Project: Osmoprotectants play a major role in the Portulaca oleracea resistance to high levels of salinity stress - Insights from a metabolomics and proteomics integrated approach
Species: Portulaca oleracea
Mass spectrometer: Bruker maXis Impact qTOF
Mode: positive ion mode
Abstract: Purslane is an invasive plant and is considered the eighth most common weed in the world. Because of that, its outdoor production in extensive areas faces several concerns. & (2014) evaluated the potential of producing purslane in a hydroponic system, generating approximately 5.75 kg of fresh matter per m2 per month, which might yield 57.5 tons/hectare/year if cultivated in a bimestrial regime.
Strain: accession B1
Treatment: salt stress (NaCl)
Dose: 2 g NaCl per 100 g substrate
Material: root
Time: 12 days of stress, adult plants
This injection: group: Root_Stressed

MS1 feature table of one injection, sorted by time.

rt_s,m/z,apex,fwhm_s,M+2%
998,664.462,8.4e2,23,-
998,387.984,8.2e2,7,-
998,844.687,1.1e3,21,-
998,881.699,9.6e2,24,-
998,867.619,9.0e2,6,-
998,470.334,7.9e2,4,-
999,887.790,1.0e3,6,-
999,700.508,9.8e2,4,-
999,797.580,7.2e2,4,-
1000,300.895,1.3e3,16,-
1000,304.896,1.1e3,10,-
1000,839.101,1.1e3,18,-
1000,907.714,1.0e3,8,-
1000,388.255,9.0e2,14,-
1000,777.897,7.7e2,13,-
1000,324.153,1.2e3,41,-
1000,486.307,7.4e2,8,-
1001,720.190,1.2e3,27,-
1001,367.113,1.2e3,34,-
1001,820.738,9.5e2,7,-
1002,886.786,1.2e3,15,-
1002,908.722,9.0e2,4,-
1002,441.298,8.7e2,8,-
1002,838.597,7.8e2,8,-
1002,458.264,7.4e2,5,-
1002,804.693,1.2e3,12,-
1002,1012.724,8.6e2,17,-
1002,700.843,8.4e2,11,-
1003,523.866,1.0e3,4,-
1003,1129.306,7.8e2,6,-
1003,355.011,7.2e2,2,-
1003,732.613,7.1e2,5,-
1003,681.495,8.8e2,5,-
1004,482.406,1.2e3,8,-
1004,868.121,1.1e3,21,-
1004,424.897,1.0e3,6,-
1004,752.037,9.2e2,3,-
1004,719.857,8.2e2,5,-
1004,784.765,8.0e2,11,-
1004,505.854,1.0e3,33,-
